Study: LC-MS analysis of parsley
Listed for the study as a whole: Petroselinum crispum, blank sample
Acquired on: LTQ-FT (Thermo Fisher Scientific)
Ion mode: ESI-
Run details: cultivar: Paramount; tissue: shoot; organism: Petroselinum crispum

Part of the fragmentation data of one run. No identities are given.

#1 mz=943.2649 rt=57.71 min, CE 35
325.2301	46
458.4183	35
581.4768	21
596.4041	24
605.0751	21
635.3091	32
639.2903	35
696.4818	23
717.4592	23
765.4817	35
779.3215	100
780.5334	53
841.4272	26
898.6844	60
899.3495	96
913.6258	25
924.1622	73
924.8118	23

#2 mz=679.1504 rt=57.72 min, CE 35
301.0853	4
400.1964	1
475.4198	3
503.5196	4
515.1664	1
575.2956	1
577.3376	26
587.6006	1
593.0468	1
617.2103	4
618.1910	1
632.9754	2
635.2195	100
646.2021	5
647.1761	2
647.8782	2
660.3358	3
661.3932	5

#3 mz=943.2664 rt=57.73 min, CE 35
290.9680	17
299.0893	21
325.0918	28
568.7294	14
573.1280	16
635.4507	94
748.4257	17
763.2122	26
774.7947	14
779.1513	98
804.3099	15
811.6234	15
853.6791	19
898.2549	27
899.1686	100
906.4760	29
912.4766	18
925.2178	33

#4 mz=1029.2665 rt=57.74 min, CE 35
291.1333	9
435.4818	6
481.3689	6
557.3571	6
561.4570	10
614.3036	9
635.4346	19
641.4477	12
677.2651	9
697.4616	4
698.2131	10
707.5751	4
726.3536	13
866.7291	24
983.8523	8
985.3087	100
992.4058	6
1011.9395	9

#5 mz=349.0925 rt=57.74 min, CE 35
119.0063	3
145.1170	3
163.0757	1
201.0087	100
229.0313	8
289.2778	1
331.3171	1

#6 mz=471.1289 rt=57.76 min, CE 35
145.0589	4
146.0472	2
162.9752	61
164.0144	37
165.1059	4
269.1917	2
289.2654	1
290.1818	2
307.1979	62
308.1461	100
309.2290	11
325.1363	38
326.1462	66
327.2003	11
428.2054	46
429.2969	8

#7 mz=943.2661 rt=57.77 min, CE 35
357.1083	14
505.2018	22
587.5400	12
617.4011	25
635.5444	18
751.3986	18
775.6548	13
779.2620	100
798.5251	16
800.3552	14
808.7536	21
894.5240	13
898.1825	27
899.3530	71
906.2800	16
910.3251	14
920.3046	17
925.4689	22

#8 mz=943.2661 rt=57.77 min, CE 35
283.2013	35
471.3225	26
635.3039	50
636.4513	97
691.4564	20
706.7450	22
763.2945	41
764.5486	24
766.6393	36
779.3469	88
780.3096	70
858.2769	28
899.6320	31
900.5273	68
907.2148	23
913.9459	22
925.6414	25
926.3159	100

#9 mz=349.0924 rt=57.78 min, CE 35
119.0330	2
145.0253	3
163.0414	2
201.0527	100
229.1096	8

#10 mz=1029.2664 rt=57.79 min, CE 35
571.5349	6
605.2876	2
609.2195	4
611.7705	1
635.2041	4
710.2058	5
737.4088	2
759.4885	1
807.1678	2
853.2191	3
919.5391	3
964.4154	3
985.2703	100

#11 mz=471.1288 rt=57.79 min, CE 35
144.9631	5
146.0156	3
147.1769	2
163.0384	69
163.9794	36
165.0909	14
267.9758	2
269.0761	5
290.3321	2
307.1622	58
308.1490	100
309.1391	44
325.1080	33
326.1824	63
327.2220	39
427.2842	5
428.2299	31
429.2062	27

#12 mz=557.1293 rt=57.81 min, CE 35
349.2340	2
471.2467	3
513.1335	100
535.2272	1

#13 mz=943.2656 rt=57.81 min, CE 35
283.0121	25
290.9731	17
307.2057	29
326.1063	46
525.3168	17
635.3378	100
636.3741	32
659.7448	20
737.2189	23
750.1375	23
763.4848	38
779.0828	64
780.3072	48
882.9496	28
899.0721	28
912.7049	29
925.6575	44
926.4871	18

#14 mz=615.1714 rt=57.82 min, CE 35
229.0359	2
271.1071	1
307.2237	12
325.1435	9
349.2442	5
367.1704	4
389.4084	2
425.1761	2
427.3226	17
451.1711	6
469.2197	27
471.2317	100
509.2933	4
513.1735	18
553.2534	10
571.1456	7
596.5182	1
597.2482	2

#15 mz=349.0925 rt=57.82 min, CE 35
119.0284	2
145.0321	3
162.9449	1
200.9997	100
229.0822	8

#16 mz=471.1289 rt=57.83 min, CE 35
145.0621	7
145.9929	6
162.9528	79
164.0207	45
165.0440	22
269.1717	6
289.2130	2
291.2464	3
307.1006	64
308.1387	100
309.1955	76
325.0927	33
326.1051	72
327.1238	58
427.2629	4
428.2646	27
429.3405	46
455.2762	4

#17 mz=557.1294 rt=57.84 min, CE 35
349.1684	2
471.1777	2
513.1627	100
535.1268	1

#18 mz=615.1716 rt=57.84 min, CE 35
229.1402	2
305.1828	2
307.1859	12
325.2095	7
349.1059	5
367.0757	2
389.2300	2
407.3347	1
425.3727	3
427.2156	18
451.1467	10
469.2588	26
471.2682	100
509.3339	4
513.2411	15
553.2436	12
571.3172	4
597.3737	5

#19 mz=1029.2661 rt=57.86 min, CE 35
415.2672	10
522.4131	7
557.2736	11
639.0618	15
649.7519	5
720.4843	6
728.2098	14
750.2606	4
765.3861	5
789.4061	9
822.4451	5
831.4395	9
904.4929	26
982.3778	23
986.2974	100
1001.1205	7
1011.5387	10
1012.6257	4

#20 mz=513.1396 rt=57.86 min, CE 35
145.1617	2
163.0824	46
164.0416	3
260.2562	2
272.8190	2
274.3378	3
325.1138	12
338.7650	2
349.1248	100
367.2397	3
369.3400	10
379.9379	1
427.1356	1
450.6721	13
451.3100	5
466.5676	9
469.2820	45
495.3845	7

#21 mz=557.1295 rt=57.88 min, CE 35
349.2080	2
471.1484	2
513.1491	100
535.1545	4

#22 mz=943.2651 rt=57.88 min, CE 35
471.0699	28
605.2974	27
636.0759	28
673.1876	43
780.4904	51
781.3444	64
785.8867	36
840.5718	24
853.4886	23
856.5198	24
857.4988	49
864.2839	22
883.6588	29
901.4477	41
902.5341	100
915.2697	20
922.7256	70
927.4751	56

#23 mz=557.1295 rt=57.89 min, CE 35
349.1375	3
350.1031	1
470.1889	1
472.3091	3
513.3455	60
514.1948	100
535.6849	16

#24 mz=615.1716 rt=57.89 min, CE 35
229.0116	3
307.1707	12
325.2203	6
349.1591	6
389.3771	4
407.2537	2
425.1740	3
427.2477	21
451.1695	9
453.1874	2
469.2428	36
471.2287	100
509.2648	5
513.1406	18
553.2794	10
571.2383	5
596.6527	2
597.3928	5

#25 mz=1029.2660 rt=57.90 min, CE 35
308.2534	8
563.5363	7
597.7460	3
654.5677	8
656.2847	14
678.5092	13
708.4089	4
751.8260	19
769.4771	12
863.2374	12
864.2142	13
929.6846	26
985.0281	8
986.3613	100
987.4430	11
1011.4709	3
1012.4204	5

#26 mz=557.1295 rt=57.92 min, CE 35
350.2111	1
472.2230	2
513.1370	19
514.1093	100
535.6167	13

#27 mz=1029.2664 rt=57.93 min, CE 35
370.3818	6
515.4097	7
805.6989	26
822.2275	15
824.8556	61
849.2705	40
854.5822	7
856.1731	22
884.3267	23
913.4969	9
919.9240	35
967.5464	17
985.6357	100
986.2660	95
987.4836	6
994.2842	10
1005.2955	41
1012.1798	7

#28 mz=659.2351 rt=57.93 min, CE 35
303.2470	1
525.1716	2
539.3027	1
541.2739	2
583.3063	89
615.2438	2
627.2504	100
641.2795	3

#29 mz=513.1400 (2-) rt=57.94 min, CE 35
145.0226	5
163.0078	26
187.1372	9
199.2862	2
218.8029	3
229.2300	4
230.9981	3
284.3817	3
325.1774	6
349.0770	100
352.3257	3
415.4116	5
433.1086	4
465.0146	4
469.2896	45
493.3701	6
494.2379	4
495.1992	7

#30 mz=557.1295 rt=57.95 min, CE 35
349.2043	2
350.2587	1
471.0946	2
472.0964	3
513.1658	45
514.1010	100
535.5582	11
536.1606	2

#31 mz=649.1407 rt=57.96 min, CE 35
271.2480	4
346.2190	4
465.4102	4
498.2598	3
503.2574	3
507.3812	3
546.4457	4
561.1762	7
562.1591	6
587.3655	3
599.3925	7
603.5825	5
605.2019	100
613.9129	5
616.5797	6
617.4540	6
630.5419	19
631.4179	32

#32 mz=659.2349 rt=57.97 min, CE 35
303.1602	1
525.0666	2
536.4307	1
539.1888	1
541.4130	2
583.2997	82
609.3550	2
614.6086	1
615.3202	3
627.2774	100
641.1668	2

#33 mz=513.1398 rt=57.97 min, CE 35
163.0473	42
186.9143	3
203.2036	4
207.0176	8
228.8956	3
253.1271	4
301.1624	4
309.2771	7
349.2748	100
367.0166	14
369.1888	7
434.4144	8
452.2467	6
453.3858	3
468.2044	3
469.3340	30
491.4084	6
495.2824	10

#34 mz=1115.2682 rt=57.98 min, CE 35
436.3390	1
670.2517	2
704.2354	3
796.5499	3
863.3328	4
864.4821	4
957.7769	10
984.4868	3
985.7087	3
986.6100	5
1010.3472	5
1028.2144	100
1029.1532	3
1030.1558	4
1071.4747	15
1072.1602	41
1083.6621	2
1097.3418	4

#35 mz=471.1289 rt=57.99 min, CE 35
145.0486	5
163.0161	59
215.2633	1
289.0863	2
307.1385	100
325.1857	78
427.2158	34

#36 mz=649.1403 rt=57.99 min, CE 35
272.2550	3
312.7863	3
317.1071	3
461.3928	5
463.8361	3
480.2030	5
546.2354	4
559.2911	3
563.1468	6
577.2430	4
587.2975	7
589.0441	5
605.3017	100
613.5755	4
616.4553	3
617.4725	5
629.9389	5
631.3050	28

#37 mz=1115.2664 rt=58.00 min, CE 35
495.3813	3
537.5199	6
703.1945	2
719.3254	3
863.3208	3
907.5542	1
965.2532	4
976.6477	4
985.1222	3
987.7634	7
1027.2997	100
1028.9246	20
1032.9548	1
1070.7146	54
1071.4875	9

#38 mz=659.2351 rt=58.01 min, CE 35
303.1757	2
525.2478	2
536.4744	2
539.3223	2
541.3305	3
583.3222	99
609.3578	1
615.2062	3
627.2797	100
641.2684	2

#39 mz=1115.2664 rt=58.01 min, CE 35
524.4026	4
624.5924	3
677.1594	2
762.2788	4
806.3973	1
807.1154	2
843.2866	3
887.1710	5
910.2711	3
949.8710	5
976.8369	11
984.3073	1
1028.3055	100
1030.1256	7
1066.1606	8
1068.3052	5
1071.9976	83
1098.4147	7

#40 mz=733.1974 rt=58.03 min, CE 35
309.0830	3
387.0264	3
575.3052	5
579.1697	4
599.0033	14
637.1450	3
642.7984	3
647.1229	6
649.1716	5
670.3210	5
685.4763	4
686.7973	3
688.6522	6
689.3698	100
703.0983	3
711.8009	5
714.3156	6
715.2018	15

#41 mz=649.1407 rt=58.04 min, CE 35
338.3290	4
478.3204	3
497.5161	4
508.8585	3
515.5394	4
546.5272	4
547.4971	3
574.0535	5
577.2370	4
587.1135	3
589.3787	9
605.2787	100
612.5791	9
616.6828	3
627.4618	6
630.4685	6
631.4767	21
640.1895	6

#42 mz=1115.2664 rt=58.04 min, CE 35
545.3179	3
603.5235	2
744.2188	4
783.5933	3
806.3184	6
965.4097	2
986.0239	1
989.6560	3
1027.2438	100
1029.2297	1
1066.8510	1
1070.4198	16
1071.1886	29
1082.2391	1
1096.7017	5

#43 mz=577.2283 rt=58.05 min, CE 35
173.0159	8
175.0675	17
191.0054	11
234.8861	4
277.1440	6
337.3082	9
401.1743	11
459.2579	18
487.1691	7
493.3101	8
515.2943	7
517.3291	48
531.2413	24
532.8087	7
533.6977	4
541.1514	5
547.4561	5
559.4174	100

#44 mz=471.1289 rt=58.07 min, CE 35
145.0219	4
163.0173	60
164.0366	6
289.1586	1
307.1274	100
308.1985	16
325.1078	66
326.1380	13
427.2357	23
428.1878	9

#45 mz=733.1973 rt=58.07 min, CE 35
450.3990	2
529.2946	2
545.3193	2
557.3834	2
571.6287	3
587.3235	3
588.2391	1
599.0103	4
647.4908	3
657.3884	2
668.9196	3
670.9965	3
673.4896	3
689.2308	100
690.1727	1
705.3974	1
714.4490	3
715.3308	5

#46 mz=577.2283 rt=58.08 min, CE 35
173.1160	3
175.1262	23
214.8751	7
269.2753	5
275.1449	9
297.2983	2
319.1640	3
400.9434	2
429.4627	6
443.1815	2
459.3035	27
466.5214	2
497.4636	3
517.3051	93
531.3787	32
541.3626	19
559.3763	100
563.5037	4

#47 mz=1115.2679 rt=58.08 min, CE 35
366.9798	3
635.4633	1
762.0256	4
763.5740	1
784.3372	2
950.0759	2
951.5494	3
985.5979	1
995.5769	2
1009.7688	2
1027.2820	100
1029.4338	3
1055.3770	1
1064.6455	2
1068.6548	3
1071.0652	19

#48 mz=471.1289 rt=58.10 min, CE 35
145.0587	6
162.9850	68
164.0768	5
289.0767	2
307.1419	100
308.1514	14
325.1361	68
326.2419	9
427.1847	28
428.3147	8

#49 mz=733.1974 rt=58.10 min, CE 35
520.5139	2
545.3521	2
551.3538	4
564.4788	2
581.3742	3
587.1532	2
599.1456	4
629.4991	2
633.4266	3
642.3510	2
643.1004	2
647.2180	2
662.4805	2
686.1505	2
688.5859	12
689.3130	100
701.2877	3
715.1712	2

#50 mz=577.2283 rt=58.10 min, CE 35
173.1171	10
175.0680	25
191.1472	7
215.0066	10
275.2187	4
337.0244	6
401.2091	8
459.4767	12
478.1317	4
497.3370	14
514.9994	8
517.2363	59
518.0411	3
530.9221	3
531.6589	9
533.2867	8
541.2936	9
559.3301	100

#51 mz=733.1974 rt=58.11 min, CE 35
328.0941	19
359.1324	29
364.3120	18
423.4658	18
519.3750	16
546.1454	22
546.9020	16
553.4404	20
557.7834	19
558.4899	23
563.0833	20
588.5026	18
600.2328	31
648.4232	28
659.5644	17
689.7267	44
690.4302	100
715.5809	31

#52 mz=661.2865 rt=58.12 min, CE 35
472.3795	2
504.3563	6
569.3005	3
584.4062	1
585.3436	5
601.3829	7
611.3953	11
629.3432	100
643.4219	10

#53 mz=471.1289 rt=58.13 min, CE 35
144.9506	6
162.9990	65
164.0597	7
289.1937	3
307.1370	100
308.1495	17
325.1266	67
326.2177	10
427.2041	29
428.3467	8

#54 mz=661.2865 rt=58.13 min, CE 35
504.3502	6
569.3862	3
585.4316	5
601.4131	7
611.4271	12
629.3282	100
643.3497	10

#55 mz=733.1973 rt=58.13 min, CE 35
301.2313	22
327.3679	17
552.5234	9
553.5139	22
558.2205	13
560.0342	13
587.3749	11
589.0555	17
635.6561	9
639.8666	19
642.1471	21
681.5823	9
686.3173	21
688.7084	12
690.3085	100
701.2745	14
702.1860	18
716.4983	37

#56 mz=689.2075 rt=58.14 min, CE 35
587.2496	100
605.2911	4

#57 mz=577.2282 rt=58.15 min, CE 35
172.9582	14
175.0050	41
191.0342	9
192.9428	16
215.1406	6
337.2682	7
401.1962	13
457.7946	10
459.3942	15
460.3692	35
498.3596	10
515.2200	6
517.2964	48
518.4138	28
541.3307	7
542.3083	11
559.3320	100
560.2221	63

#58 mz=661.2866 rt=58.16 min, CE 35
472.3064	1
504.3143	6
569.3223	3
585.2897	4
601.2892	6
611.3724	10
629.3589	100
643.3531	9

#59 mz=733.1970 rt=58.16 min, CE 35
358.2322	15
404.2158	21
405.0675	17
422.1482	26
442.4167	24
469.1946	25
546.3474	35
556.9670	25
558.2006	20
564.5137	64
569.0042	23
597.0911	16
611.6646	41
644.9703	39
673.2635	31
690.2306	100
715.6534	29
716.4448	47

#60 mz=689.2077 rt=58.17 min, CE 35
587.2589	100
605.2537	4

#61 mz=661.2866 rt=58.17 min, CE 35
504.3126	6
505.3200	2
569.3679	2
570.4672	1
585.4417	3
586.4853	1
601.3798	7
602.3398	3
611.3857	11
612.3483	5
629.3854	100
630.3477	41
643.2769	11
644.3518	4

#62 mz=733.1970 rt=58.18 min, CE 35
529.5190	11
530.3334	16
549.2366	25
559.3105	17
561.9589	15
564.2377	18
601.3134	23
616.9003	18
641.2763	28
647.1182	100
649.3734	35
669.0961	35
691.3289	69
699.4180	31
702.4155	14
703.2158	24
705.5406	13
717.4178	70

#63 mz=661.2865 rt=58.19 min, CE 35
472.2842	1
473.2635	1
504.3049	8
505.3161	4
568.3482	1
569.3498	3
570.4233	2
585.3382	3
586.3823	4
601.3786	5
602.4326	6
611.3492	10
612.3449	11
629.3927	97
630.3300	100
643.3317	11
644.3187	10

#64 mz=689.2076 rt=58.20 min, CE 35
269.1919	1
587.2522	100
605.2693	4

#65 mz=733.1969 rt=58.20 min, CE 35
385.0367	12
419.4493	11
481.2454	14
505.0941	14
513.6201	15
526.4380	13
572.3973	15
578.7632	11
595.3672	18
613.4947	13
616.8484	12
647.1265	27
662.8799	12
677.9805	12
690.4769	30
691.4512	100
692.1983	23
717.2103	69

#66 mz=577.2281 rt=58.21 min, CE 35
172.9942	6
175.0121	26
215.0051	10
336.2140	5
337.2722	10
355.1812	4
383.3943	4
401.0126	6
459.3372	14
460.4335	5
515.2158	13
516.4298	4
517.2161	40
518.2949	15
531.3718	7
541.2980	7
559.3873	100
560.4603	42

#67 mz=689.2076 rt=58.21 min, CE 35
269.1513	1
587.3049	100
588.2816	60
605.3094	5
606.3719	3

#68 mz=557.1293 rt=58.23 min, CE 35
349.1655	2
469.2399	1
471.1619	3
513.1487	100
535.1149	1

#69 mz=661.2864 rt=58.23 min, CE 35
472.3663	1
504.2964	6
505.3337	3
567.3912	1
569.3557	3
570.4352	2
585.3736	3
586.4130	2
601.3690	6
602.4003	4
611.3258	11
612.4874	7
629.3729	100
630.3401	60
643.3101	11
644.3781	6

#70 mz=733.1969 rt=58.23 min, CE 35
504.4449	11
525.1180	9
546.6636	9
559.4222	23
560.5251	8
569.5519	43
577.6743	16
642.3656	14
647.3461	27
649.9103	9
659.1832	14
667.7040	8
689.0692	15
689.7640	12
690.4415	33
691.3135	100
699.2056	15
717.4794	34

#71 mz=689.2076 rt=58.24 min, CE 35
269.0535	1
587.2672	100
588.2452	57
605.2494	5
606.2916	3

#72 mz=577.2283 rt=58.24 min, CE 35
172.8951	7
174.2006	8
174.9677	11
193.0332	14
216.1071	8
337.0930	7
338.2061	7
457.4125	12
459.2420	19
460.3758	18
515.4074	11
517.2354	30
518.3087	33
531.9538	7
533.6603	10
542.5366	14
559.3369	100
560.3670	65

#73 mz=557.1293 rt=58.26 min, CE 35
349.1125	2
471.2424	4
513.1700	100
535.1481	1

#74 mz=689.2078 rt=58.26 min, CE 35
268.9881	1
587.2672	89
588.2448	100
605.2222	4
606.2833	5
